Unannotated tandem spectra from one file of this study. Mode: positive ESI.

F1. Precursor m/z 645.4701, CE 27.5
50.061 [85]; 57.071 [175]; 67.055 [104]; 71.086 [159]; 89.060 [177]; 107.134 [157]; 187.123 [135]; 214.139 [123]; 248.285 [133]; 295.186 [122]; 314.009 [123]; 496.812 [170]; 645.469 [1000]

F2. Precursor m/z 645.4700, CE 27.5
77.946 [109]; 77.986 [116]; 89.060 [192]; 280.009 [117]; 549.946 [134]; 572.258 [164]; 602.076 [143]; 617.781 [143]; 645.471 [1000]

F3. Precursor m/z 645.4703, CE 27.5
118.913 [84]; 146.861 [95]; 147.936 [102]; 363.229 [98]; 436.458 [112]; 645.469 [1000]

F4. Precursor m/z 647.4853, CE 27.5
54.020 [63]; 92.999 [61]; 119.902 [62]; 225.913 [66]; 272.129 [71]; 335.219 [82]; 391.313 [70]; 637.547 [89]; 647.486 [1000]

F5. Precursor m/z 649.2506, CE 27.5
52.977 [253]; 54.032 [250]; 213.017 [411]; 224.894 [469]; 280.204 [422]; 285.080 [371]; 303.098 [1000]; 317.656 [417]; 347.087 [501]; 448.926 [397]; 484.171 [644]; 487.964 [490]; 549.169 [587]; 637.760 [461]; 641.512 [488]

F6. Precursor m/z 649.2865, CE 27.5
70.889 [93]; 96.080 [89]; 138.091 [177]; 174.092 [153]; 202.074 [134]; 220.098 [193]; 257.093 [221]; 261.087 [1000]; 275.104 [197]; 285.088 [287]; 313.080 [141]; 328.212 [130]; 345.106 [173]; 493.776 [104]; 494.185 [135]; 617.260 [228]; 631.272 [177]; 649.280 [126]

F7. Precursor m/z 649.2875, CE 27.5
142.968 [368]; 181.011 [377]; 261.087 [1000]; 415.753 [506]; 452.078 [417]

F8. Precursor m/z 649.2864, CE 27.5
65.955 [98]; 106.025 [103]; 167.097 [108]; 217.097 [239]; 223.048 [122]; 257.092 [336]; 261.087 [1000]; 285.086 [454]; 313.083 [309]; 345.108 [288]; 398.171 [157]; 482.194 [219]; 505.223 [121]; 537.970 [129]; 617.260 [225]; 631.271 [146]; 643.930 [141]

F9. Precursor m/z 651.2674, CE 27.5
78.038 [153]; 93.071 [122]; 102.038 [146]; 110.060 [109]; 131.064 [116]; 149.074 [539]; 220.098 [154]; 235.108 [177]; 244.100 [151]; 261.086 [146]; 277.081 [1000]; 385.331 [106]; 392.168 [467]; 406.179 [149]; 414.166 [284]; 496.174 [115]; 521.212 [109]; 633.247 [163]

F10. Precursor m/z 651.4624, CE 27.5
67.055 [973]; 71.086 [742]; 79.055 [526]; 81.070 [635]; 86.097 [478]; 91.055 [660]; 93.071 [649]; 105.070 [1000]; 117.070 [658]; 231.093 [528]; 231.740 [527]; 301.883 [534]; 444.456 [582]

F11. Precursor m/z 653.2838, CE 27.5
56.965 [415]; 91.025 [430]; 91.073 [387]; 95.086 [499]; 98.976 [888]; 127.051 [408]; 140.002 [1000]; 144.121 [402]; 258.209 [473]; 282.185 [538]; 308.065 [514]; 347.828 [519]; 510.659 [538]; 543.245 [522]; 548.289 [820]; 634.288 [485]

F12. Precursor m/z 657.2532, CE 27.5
143.960 [46]; 148.886 [41]; 186.053 [212]; 285.083 [68]; 286.810 [43]; 306.275 [43]; 322.791 [46]; 380.872 [48]; 418.139 [52]; 424.028 [54]; 448.089 [86]; 448.148 [1000]; 448.210 [51]; 491.166 [130]; 568.106 [52]; 581.573 [45]; 657.253 [973]

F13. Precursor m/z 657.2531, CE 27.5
82.020 [91]; 113.138 [114]; 186.053 [103]; 218.246 [119]; 377.138 [118]; 397.147 [125]; 448.148 [507]; 576.389 [128]; 657.253 [1000]

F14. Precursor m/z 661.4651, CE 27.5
67.055 [299]; 77.901 [174]; 109.101 [146]; 271.925 [158]; 292.804 [153]; 349.655 [155]; 661.463 [1000]

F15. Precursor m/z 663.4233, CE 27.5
57.070 [330]; 69.915 [217]; 87.044 [361]; 201.896 [278]; 226.878 [312]; 248.101 [309]; 269.272 [329]; 278.941 [337]; 419.418 [290]; 663.426 [1000]

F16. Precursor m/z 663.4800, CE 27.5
57.071 [195]; 67.055 [164]; 79.055 [156]; 81.071 [218]; 91.055 [264]; 95.086 [157]; 105.070 [122]; 117.070 [131]; 119.086 [113]; 145.101 [123]; 241.962 [114]; 327.077 [167]; 351.214 [173]; 407.241 [217]; 458.712 [140]; 512.525 [121]; 565.268 [126]; 663.480 [1000]

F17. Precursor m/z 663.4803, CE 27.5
57.071 [101]; 62.081 [31]; 67.055 [79]; 69.071 [47]; 79.055 [39]; 81.071 [78]; 83.086 [43]; 95.086 [44]; 131.087 [38]; 169.840 [41]; 184.074 [49]; 351.217 [99]; 663.481 [1000]

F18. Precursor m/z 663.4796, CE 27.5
57.071 [109]; 67.055 [107]; 71.086 [86]; 81.070 [108]; 93.070 [70]; 107.086 [61]; 134.975 [64]; 202.088 [75]; 216.030 [65]; 279.774 [82]; 493.994 [82]; 663.479 [1000]

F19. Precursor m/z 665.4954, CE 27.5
50.028 [36]; 52.945 [38]; 67.055 [118]; 72.081 [53]; 95.086 [68]; 105.070 [48]; 210.160 [73]; 251.247 [61]; 339.311 [85]; 353.231 [87]; 401.117 [74]; 550.874 [56]; 665.499 [1000]

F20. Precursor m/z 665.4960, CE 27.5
67.055 [79]; 85.990 [50]; 95.076 [45]; 95.086 [75]; 210.160 [84]; 229.025 [50]; 358.693 [58]; 665.495 [1000]

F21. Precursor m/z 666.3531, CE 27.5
56.050 [282]; 76.922 [146]; 86.097 [1000]; 103.923 [134]; 104.053 [950]; 127.987 [141]; 186.015 [152]; 245.096 [387]; 270.211 [145]; 298.719 [165]; 298.752 [171]; 358.177 [235]

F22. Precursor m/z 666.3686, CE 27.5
61.030 [600]; 67.055 [759]; 79.055 [861]; 81.071 [703]; 85.029 [731]; 93.070 [709]; 95.086 [552]; 105.070 [408]; 121.101 [500]; 135.117 [663]; 233.191 [1000]; 400.222 [407]; 598.138 [599]; 629.170 [525]

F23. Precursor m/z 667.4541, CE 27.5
67.055 [103]; 70.953 [72]; 71.086 [82]; 91.055 [81]; 93.070 [133]; 95.119 [83]; 317.209 [126]; 361.755 [97]; 373.237 [147]; 499.697 [99]; 541.801 [98]; 667.454 [1000]

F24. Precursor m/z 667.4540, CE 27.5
67.055 [97]; 71.097 [68]; 79.055 [71]; 81.071 [77]; 93.070 [109]; 95.085 [81]; 105.071 [77]; 119.087 [78]; 136.142 [107]; 233.260 [92]; 322.726 [100]; 359.863 [94]; 667.456 [1000]

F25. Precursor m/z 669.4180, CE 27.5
57.071 [168]; 62.902 [109]; 67.055 [309]; 69.070 [179]; 71.086 [262]; 85.029 [176]; 91.055 [271]; 93.071 [176]; 95.086 [178]; 105.070 [127]; 109.101 [128]; 131.086 [148]; 281.688 [157]; 358.101 [188]; 608.381 [158]; 669.418 [1000]

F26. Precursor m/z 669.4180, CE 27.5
57.071 [168]; 62.902 [109]; 67.055 [309]; 69.070 [179]; 71.086 [262]; 85.029 [176]; 91.055 [271]; 93.071 [176]; 95.086 [178]; 105.070 [127]; 109.101 [128]; 131.086 [148]; 281.688 [157]; 358.101 [188]; 608.381 [158]; 669.418 [1000]

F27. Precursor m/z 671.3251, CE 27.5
68.926 [49]; 167.954 [54]; 186.796 [58]; 224.253 [62]; 254.789 [60]; 408.814 [69]; 509.272 [167]; 515.912 [72]; 537.275 [73]; 561.666 [78]; 671.325 [1000]

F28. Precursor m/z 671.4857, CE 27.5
67.055 [169]; 144.930 [139]; 151.879 [136]; 188.849 [139]; 340.684 [150]; 400.050 [146]; 671.486 [1000]

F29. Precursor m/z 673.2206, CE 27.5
58.003 [43]; 464.122 [114]; 507.140 [97]; 510.158 [82]; 543.336 [68]; 668.088 [73]; 673.224 [1000]

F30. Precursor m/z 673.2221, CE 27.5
56.965 [95]; 464.123 [109]; 507.137 [118]; 557.659 [81]; 594.391 [78]; 605.052 [83]; 673.221 [1000]

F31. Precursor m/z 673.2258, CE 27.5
183.990 [48]; 237.794 [49]; 289.304 [48]; 295.743 [53]; 345.842 [48]; 464.120 [96]; 507.141 [158]; 673.224 [1000]

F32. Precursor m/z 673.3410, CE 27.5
89.892 [86]; 117.129 [81]; 315.099 [95]; 511.286 [130]; 673.338 [1000]

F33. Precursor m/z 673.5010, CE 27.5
142.920 [129]; 189.789 [114]; 239.173 [133]; 335.217 [161]; 568.549 [151]; 673.501 [1000]

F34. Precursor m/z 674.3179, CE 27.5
116.113 [201]; 122.097 [1000]; 248.841 [240]; 260.772 [245]; 294.015 [236]; 372.162 [268]; 551.257 [292]; 560.793 [300]

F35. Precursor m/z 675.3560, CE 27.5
55.055 [80]; 69.999 [80]; 86.097 [106]; 184.073 [154]; 275.838 [105]; 332.075 [119]; 354.995 [133]; 417.787 [112]; 462.200 [122]; 513.306 [170]; 649.534 [142]; 675.355 [1000]

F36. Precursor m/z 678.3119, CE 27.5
74.079 [720]; 105.931 [787]; 121.066 [825]; 127.039 [950]; 154.188 [718]; 157.102 [888]; 209.004 [901]; 456.528 [950]; 546.122 [1000]

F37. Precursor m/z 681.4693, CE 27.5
102.054 [188]; 353.159 [260]; 570.491 [244]; 681.468 [1000]

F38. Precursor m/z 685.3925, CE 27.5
56.077 [95]; 71.973 [125]; 136.112 [132]; 273.300 [134]; 369.371 [168]; 395.826 [154]; 419.138 [180]; 490.749 [158]; 685.391 [1000]

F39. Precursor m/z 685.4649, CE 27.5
67.055 [112]; 69.070 [72]; 69.963 [50]; 81.070 [139]; 86.871 [66]; 91.055 [76]; 93.070 [100]; 95.086 [75]; 107.086 [72]; 115.141 [70]; 122.034 [66]; 220.969 [80]; 591.183 [93]; 624.716 [70]; 662.794 [73]; 685.468 [1000]

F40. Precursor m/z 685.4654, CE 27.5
55.055 [104]; 67.055 [261]; 71.086 [104]; 81.070 [196]; 91.055 [237]; 95.086 [162]; 107.086 [184]; 109.102 [156]; 119.086 [117]; 250.759 [132]; 262.140 [136]; 335.860 [183]; 685.464 [1000]

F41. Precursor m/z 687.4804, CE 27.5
67.055 [265]; 79.055 [98]; 81.071 [273]; 91.055 [119]; 93.071 [131]; 110.067 [111]; 116.024 [99]; 133.087 [122]; 156.919 [115]; 258.118 [130]; 343.059 [131]; 372.716 [115]; 687.482 [1000]

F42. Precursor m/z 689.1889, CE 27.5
55.084 [87]; 163.039 [287]; 641.377 [133]; 689.187 [1000]

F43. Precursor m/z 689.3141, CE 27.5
82.097 [249]; 109.994 [239]; 135.141 [257]; 187.046 [262]; 320.208 [358]; 689.316 [1000]

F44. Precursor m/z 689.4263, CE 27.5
50.990 [359]; 55.055 [424]; 67.055 [1000]; 69.034 [353]; 79.055 [710]; 81.070 [774]; 91.055 [991]; 93.070 [680]; 95.086 [503]; 105.070 [663]; 121.102 [465]; 159.065 [438]; 175.113 [749]; 184.074 [798]; 266.133 [467]; 267.825 [451]; 527.376 [820]

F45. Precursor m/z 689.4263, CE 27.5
50.990 [359]; 55.055 [424]; 67.055 [1000]; 69.034 [353]; 79.055 [710]; 81.070 [774]; 91.055 [991]; 93.070 [680]; 95.086 [503]; 105.070 [663]; 121.102 [465]; 159.065 [438]; 175.113 [749]; 184.074 [798]; 266.133 [467]; 267.825 [451]; 527.376 [820]

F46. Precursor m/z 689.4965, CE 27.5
55.055 [92]; 57.071 [152]; 67.055 [136]; 69.071 [109]; 71.086 [156]; 473.031 [135]; 689.497 [1000]

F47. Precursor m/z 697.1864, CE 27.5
56.966 [147]; 98.976 [282]; 116.986 [253]; 140.002 [297]; 158.997 [193]; 173.013 [119]; 177.008 [138]; 181.029 [117]; 200.023 [263]; 214.040 [144]; 237.029 [142]; 242.034 [124]; 283.062 [122]; 345.122 [465]; 386.148 [407]; 387.132 [1000]; 428.161 [119]; 431.123 [308]

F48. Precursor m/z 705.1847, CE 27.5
106.927 [73]; 126.129 [67]; 278.275 [78]; 319.374 [95]; 385.883 [107]; 664.917 [92]; 705.187 [1000]

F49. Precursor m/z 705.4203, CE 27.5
55.055 [420]; 67.055 [899]; 81.034 [522]; 81.071 [835]; 91.055 [715]; 93.070 [396]; 95.086 [529]; 117.070 [785]; 119.085 [377]; 129.070 [793]; 143.086 [953]; 147.080 [365]; 161.097 [542]; 171.081 [367]; 189.090 [550]; 298.112 [395]; 337.272 [1000]; 381.164 [348]

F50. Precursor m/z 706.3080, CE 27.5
68.901 [74]; 107.073 [145]; 122.097 [1000]; 128.902 [90]; 150.091 [231]; 181.096 [133]; 391.477 [119]; 526.230 [140]; 543.249 [140]; 688.934 [125]

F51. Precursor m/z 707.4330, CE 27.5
58.987 [91]; 61.029 [147]; 67.055 [212]; 79.055 [143]; 81.070 [118]; 85.029 [132]; 87.044 [137]; 91.055 [137]; 93.070 [146]; 95.049 [130]; 95.086 [160]; 109.991 [106]; 243.997 [148]; 389.900 [141]; 550.618 [155]; 557.007 [142]; 707.433 [1000]

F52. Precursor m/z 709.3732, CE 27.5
56.966 [111]; 98.976 [354]; 116.986 [293]; 134.997 [134]; 137.060 [419]; 140.002 [277]; 158.012 [162]; 181.029 [157]; 226.112 [76]; 235.028 [328]; 244.122 [43]; 249.128 [48]; 253.038 [323]; 267.138 [68]; 276.054 [611]; 344.154 [41]; 404.174 [1000]; 445.202 [56]

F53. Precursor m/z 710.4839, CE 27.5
55.055 [639]; 67.055 [1000]; 69.071 [417]; 81.070 [866]; 86.097 [571]; 91.055 [779]; 93.071 [848]; 95.050 [909]; 119.086 [468]; 125.095 [530]; 145.102 [420]; 163.111 [527]; 184.073 [760]; 291.197 [491]; 403.462 [424]; 454.868 [452]; 516.088 [471]; 681.782 [542]

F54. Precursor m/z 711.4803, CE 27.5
67.055 [156]; 78.067 [124]; 81.071 [152]; 217.124 [142]; 711.478 [1000]

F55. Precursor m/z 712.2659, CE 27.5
58.030 [323]; 98.970 [388]; 108.926 [364]; 286.350 [432]; 539.310 [426]; 573.947 [448]; 650.271 [524]; 682.257 [666]; 712.271 [1000]

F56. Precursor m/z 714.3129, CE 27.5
215.155 [65]; 225.102 [49]; 226.110 [110]; 241.133 [1000]; 269.128 [170]; 410.315 [40]; 686.317 [151]; 714.315 [179]

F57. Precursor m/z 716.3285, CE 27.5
120.081 [388]; 134.060 [706]; 146.060 [729]; 166.088 [306]; 227.119 [477]; 239.118 [610]; 251.117 [416]; 253.134 [408]; 281.130 [364]; 293.129 [332]; 295.127 [1000]; 299.137 [490]; 365.431 [269]; 418.198 [284]; 428.183 [720]; 440.180 [363]; 551.248 [554]; 593.260 [526]

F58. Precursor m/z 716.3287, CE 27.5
103.030 [285]; 120.082 [376]; 146.061 [1000]; 153.169 [328]; 166.086 [305]; 295.129 [638]; 299.142 [410]; 339.180 [371]; 593.261 [799]

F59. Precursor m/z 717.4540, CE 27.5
56.082 [86]; 67.055 [111]; 69.070 [92]; 86.097 [95]; 93.070 [119]; 96.053 [93]; 109.102 [110]; 184.074 [118]; 265.242 [101]; 285.860 [131]; 390.824 [117]; 502.228 [127]; 574.027 [131]; 717.457 [1000]

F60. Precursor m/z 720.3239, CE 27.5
63.003 [431]; 84.045 [491]; 105.070 [810]; 114.910 [532]; 121.065 [758]; 121.102 [653]; 133.102 [1000]; 157.101 [653]; 159.081 [886]; 184.075 [589]; 307.207 [889]; 366.196 [661]; 418.101 [648]

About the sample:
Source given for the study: Physcomitrium patens
Mass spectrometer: Q Exactive
Dataset: Reference metabolome of Physcomitrium patens, several tissues, redundant spectra removed
